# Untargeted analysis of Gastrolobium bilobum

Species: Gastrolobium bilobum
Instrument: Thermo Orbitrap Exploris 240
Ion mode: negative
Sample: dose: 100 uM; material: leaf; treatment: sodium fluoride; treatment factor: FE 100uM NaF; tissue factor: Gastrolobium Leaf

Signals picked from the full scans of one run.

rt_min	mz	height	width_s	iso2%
1.94	243.051	1.9e5	1	-
1.94	97.012	9.5e4	2	-
1.94	126.905	8.3e4	5	-
1.94	373.136	6.6e4	2	-
1.94	293.027	6.3e4	1	-
1.94	157.025	5.9e4	1	-
1.95	93.008	4.8e5	2	-
1.95	101.024	3.1e5	1	-
1.95	255.072	2.5e5	2	-
1.95	204.087	7.6e4	3	-
1.95	368.961	5.7e4	1	-
1.95	307.065	1.8e5	1	-
1.95	87.009	1.4e5	5	-
1.95	381.104	8.5e4	2	-
1.95	61.988	4.5e5	1	-
1.95	229.048	2.6e5	2	-
1.95	217.119	1.7e5	1	-
1.95	215.033	1.1e5	2	-
1.95	285.083	6.2e4	2	-
1.95	205.065	5.5e4	1	-
1.95	292.997	5.5e4	2	-
1.95	68.996	1.4e5	1	-
1.95	323.060	1.2e5	2	-
1.95	189.077	6.1e4	1	-
1.96	105.019	5.1e5	3	-
1.96	472.159	6.7e4	1	-
1.96	269.088	5.4e4	2	-
1.96	435.894	8.2e4	4	-
1.96	240.994	6.2e4	3	-
1.96	394.891	2.6e5	2	-
1.96	397.096	2.5e5	1	-
1.96	283.103	1.3e5	2	-
1.96	346.099	9.4e4	1	-
1.96	173.093	5.2e4	1	-
1.97	100.934	5.1e5	1	-
1.97	173.926	4.2e5	1	-
1.97	411.112	2.7e5	1	-
1.97	129.936	1.9e5	1	-
1.97	360.115	9.9e4	1	-
1.97	319.080	9.8e4	1	-
1.97	333.096	8.8e4	1	-
1.97	308.099	8.7e4	1	-
1.97	166.994	6.0e4	12	-
1.97	101.934	5.9e4	1	-
1.97	321.083	5.7e4	1	-
1.97	116.929	1.3e5	2	-
1.97	171.947	6.7e4	1	-
1.97	136.863	2.7e5	1	-
1.97	326.903	1.9e5	4	-
1.97	134.865	6.2e5	1	-
1.97	98.907	1.0e5	2	-
1.97	138.860	6.5e4	2	-
1.98	387.115	3.4e5	1	-
1.98	68.996	1.6e5	2	-
1.98	182.999	6.5e4	2	-
1.98	455.102	6.4e4	1	-
1.98	211.082	2.5e5	1	-
1.98	173.006	1.8e5	3	-
1.98	112.015	5.2e4	4	-
1.98	217.033	3.6e5	2	-
1.98	129.976	2.3e5	4	-
1.98	237.025	1.2e5	1	-
1.98	172.958	9.2e4	2	-
1.98	160.062	8.8e4	1	-
1.98	187.109	8.6e4	1	-
1.98	118.051	8.1e4	1	-
1.98	255.927	7.8e4	1	-
1.98	275.981	7.1e4	1	-
1.98	248.039	7.1e4	2	-
1.98	261.059	6.7e4	2	-
1.98	111.009	6.2e4	1	-
1.99	93.008	5.5e5	3	-
1.99	229.937	4.3e5	1	-
1.99	274.974	4.1e5	1	-
1.99	217.119	3.1e5	1	-
1.99	130.051	2.0e5	1	-
1.99	189.997	1.9e5	2	-
1.99	189.040	1.9e5	2	-
1.99	234.023	1.5e5	3	-
1.99	198.038	1.4e5	1	-
1.99	99.009	1.4e5	2	-
1.99	261.925	1.4e5	1	-
1.99	194.075	1.3e5	1	-
1.99	180.059	1.3e5	1	-
1.99	357.104	1.2e5	2	-
1.99	258.926	8.1e4	1	-
1.99	203.937	7.4e4	1	-
1.99	249.942	7.0e4	1	-
1.99	102.957	6.9e4	2	-
1.99	237.062	6.3e4	1	-
1.99	264.934	6.1e4	4	-
1.99	257.925	6.0e4	1	-
1.99	385.135	5.9e4	1	-
1.99	289.015	5.6e4	3	-
1.99	247.044	5.6e4	3	-
1.99	187.036	5.4e4	1	-
1.99	144.030	2.6e5	1	-
1.99	212.018	1.2e5	1	-
1.99	313.079	1.0e5	1	-
1.99	195.033	9.3e4	1	-
